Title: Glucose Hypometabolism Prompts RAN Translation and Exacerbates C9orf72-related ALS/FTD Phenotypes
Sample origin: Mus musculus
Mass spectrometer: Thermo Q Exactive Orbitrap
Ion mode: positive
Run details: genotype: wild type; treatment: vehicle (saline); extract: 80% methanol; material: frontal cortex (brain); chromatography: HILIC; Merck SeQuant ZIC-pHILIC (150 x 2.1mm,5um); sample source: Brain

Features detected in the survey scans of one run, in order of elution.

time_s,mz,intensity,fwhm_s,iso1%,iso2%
132,405.244,7.8e4,14,-,-
132,240.195,6.9e4,17,-,-
132,828.512,5.0e4,18,-,-
132,286.236,3.6e4,49,-,-
132,232.145,3.4e4,14,-,-
132,307.210,3.0e4,12,-,-
134,564.357,1.9e5,16,28,-
134,158.117,1.5e5,28,-,-
134,652.409,1.2e5,16,28,-
134,240.180,1.2e5,14,-,-
134,242.123,7.3e4,9,-,-
134,211.132,7.0e4,10,-,-
134,284.169,5.9e4,10,-,-
134,185.114,5.8e4,13,-,-
134,305.287,4.6e4,10,-,-
134,229.142,4.5e4,14,-,-
134,254.174,4.3e4,18,-,-
134,256.189,4.0e4,29,-,-
134,377.227,3.4e4,175,-,-
134,238.179,3.2e4,29,-,-
134,153.090,3.2e4,9,-,-
134,210.184,3.2e4,61,-,-
134,232.132,2.9e4,12,-,-
135,191.127,1.7e5,10,-,-
135,309.236,1.6e5,12,-,-
135,296.169,1.4e5,9,-,-
135,208.154,1.4e5,9,-,-
135,206.153,1.2e5,14,-,-
135,299.161,1.0e5,9,-,-
135,198.184,6.9e4,29,-,-
135,210.148,6.5e4,26,-,-
135,228.159,5.2e4,41,-,-
135,279.143,4.9e4,8,-,-
135,251.138,4.4e4,13,-,-
135,150.127,4.2e4,10,-,-
135,218.153,4.0e4,28,-,-
135,226.143,3.6e4,45,-,-
135,243.206,3.2e4,14,-,-
135,268.190,3.1e4,16,-,-
135,232.190,2.9e4,9,-,-
136,520.331,2.7e5,13,22,-
136,194.153,1.1e5,18,-,-
136,236.164,8.6e4,17,-,-
136,226.158,7.7e4,16,-,-
136,173.164,6.1e4,9,-,-
136,282.190,5.1e4,17,-,-
136,222.148,4.8e4,32,-,-
136,249.086,4.8e4,7,-,-
136,220.132,4.4e4,23,-,-
136,246.169,3.8e4,21,-,-
136,314.216,3.8e4,10,-,-
136,234.148,3.7e4,21,-,-
138,476.305,3.4e5,13,23,-
138,304.283,2.0e5,20,-,-
138,270.190,1.2e5,10,-,-
138,240.143,9.5e4,12,-,-
138,237.169,7.0e4,12,-,-
138,190.122,6.9e4,21,-,-
138,196.169,5.9e4,24,-,-
138,244.130,5.9e4,8,-,-
138,223.116,5.8e4,7,-,-
138,253.163,4.8e4,9,-,-
138,224.163,4.8e4,25,-,-
138,227.104,4.7e4,7,-,-
138,225.159,4.0e4,46,-,-
138,192.101,3.7e4,13,-,-
139,146.117,2.9e5,11,-,-
139,180.101,1.8e5,12,-,-
139,216.195,1.6e5,13,-,-
139,217.154,8.6e4,15,-,-
139,179.127,4.9e4,9,-,-
139,218.138,4.1e4,7,-,-
139,246.152,3.7e4,13,-,-
139,183.101,3.7e4,7,-,-
139,209.164,3.5e4,23,-,-
139,267.206,3.0e4,14,-,-
139,204.101,2.9e4,23,-,-
139,236.127,2.7e4,15,-,-
140,226.164,2.4e5,9,-,-
140,209.138,2.4e5,9,-,-
140,181.169,1.9e5,16,-,-
140,268.174,1.7e5,12,-,-
140,191.142,1.2e5,16,-,-
140,172.133,9.5e4,52,-,-
140,226.179,7.3e4,18,-,-
140,254.159,6.4e4,16,-,-
140,208.132,6.2e4,27,-,-
140,204.138,5.5e4,20,-,-
140,149.117,3.8e4,13,-,-
140,206.138,2.7e4,11,-,-
140,201.138,2.5e4,27,-,-
140,148.111,2.4e4,13,-,-
142,180.138,1.3e5,19,-,-
142,168.138,7.8e4,37,-,-
142,196.117,6.2e4,9,-,-
142,192.138,5.6e4,28,-,-
142,170.153,5.6e4,45,-,-
142,207.148,4.4e4,17,-,-
142,179.091,4.0e4,8,-,-
142,371.226,3.6e4,11,-,-
142,224.148,3.5e4,11,-,-
142,258.278,2.9e4,20,-,-
142,237.132,2.6e4,7,-,-
142,238.143,2.5e4,19,-,-
142,253.226,2.4e4,17,-,-
143,122.096,4.6e5,16,9,-
143,164.073,1.4e5,9,-,-
143,223.153,1.1e5,17,-,-
143,194.084,4.0e4,13,-,-
143,221.164,2.8e4,12,-,-
144,195.185,1.2e5,19,-,-
144,167.117,6.2e4,31,-,-
146,182.153,4.4e5,15,11,-
146,166.122,2.0e5,19,-,-
146,203.138,1.1e5,11,-,-
146,230.247,1.1e5,17,-,-
146,327.200,8.6e4,11,-,-
146,167.154,8.4e4,20,-,-
146,196.133,7.7e4,27,-,-
146,176.106,7.5e4,13,-,-
146,225.195,6.5e4,25,-,-
146,182.138,6.5e4,8,-,-
146,214.143,4.7e4,29,-,-
146,200.127,4.3e4,43,-,-
146,320.293,3.6e4,31,-,-
146,135.101,3.5e4,17,-,-
146,198.127,3.1e4,163,-,-
146,190.099,3.1e4,11,-,-
146,134.096,2.4e4,16,-,-
147,289.161,3.9e5,11,12,-
147,156.138,2.5e5,17,10,-
147,212.164,1.1e5,19,-,-
147,187.122,1.1e5,17,-,-
147,298.215,9.0e4,31,-,-
147,153.102,8.0e4,35,-,-
147,211.143,4.8e4,43,-,-
147,173.107,4.6e4,16,-,-
147,145.133,2.8e4,27,-,-
147,188.164,2.4e4,40,-,-
148,211.180,6.6e4,23,-,-
148,178.122,6.0e4,32,-,-
148,186.091,2.4e4,9,-,-
150,301.284,6.6e4,17,-,-
150,305.156,5.2e4,8,-,-
150,233.148,4.5e4,12,-,-
150,219.112,4.4e4,15,-,-
150,326.197,3.1e4,9,-,-
150,321.146,3.1e4,8,-,-
151,283.174,2.6e5,11,16,-
151,182.117,8.3e4,26,-,-
151,246.242,5.3e4,20,-,-
151,83.063,3.0e4,14,-,-
151,163.123,2.5e4,16,-,-
151,191.117,2.3e4,20,-,-
151,148.075,2.3e4,11,-,-
152,162.091,1.0e5,13,-,-
152,174.091,3.0e4,27,-,-
154,139.122,1.4e5,23,-,-
154,200.237,9.2e4,20,-,-
154,188.106,4.5e4,25,-,-
154,189.123,4.0e4,12,-,-
154,199.107,3.2e4,20,-,-
154,160.096,2.7e4,93,-,-
154,294.205,2.4e4,38,-,-
155,152.106,2.7e5,23,13,-
155,196.096,9.8e4,11,-,-
155,126.091,8.6e4,40,-,-
155,209.200,6.2e4,23,-,-
155,158.081,2.3e4,156,-,-
156,154.122,1.2e5,38,-,-
156,186.112,1.0e5,13,-,-
156,272.130,5.2e4,12,-,-
156,300.182,3.8e4,9,-,-
156,282.171,3.1e4,7,-,-
156,190.143,3.0e4,19,-,-
158,261.130,2.2e5,8,-,-
158,198.148,1.1e5,26,-,-
158,153.138,8.2e4,24,-,-
158,151.122,3.3e4,38,-,-
158,243.119,2.5e4,5,-,-
159,164.106,8.3e4,18,-,-
159,238.164,7.9e4,12,-,-
159,248.236,2.4e4,23,-,-
162,100.075,3.2e5,28,6,-
162,219.083,1.4e5,8,-,-
162,306.278,8.1e4,30,-,-
162,184.133,7.5e4,39,-,-
162,195.112,4.7e4,9,-,-
162,272.221,4.4e4,35,-,-
162,174.148,4.0e4,40,-,-
162,157.083,2.7e4,5,-,-
162,232.190,2.5e4,30,-,-
163,128.107,2.2e5,26,-,-
163,184.169,1.7e5,19,-,-
163,156.101,1.0e5,31,-,-
163,179.117,3.6e4,40,-,-
163,181.096,2.9e4,75,-,-
164,228.231,9.8e4,32,-,-
164,137.107,9.3e4,26,-,-
164,177.111,5.8e4,11,-,-
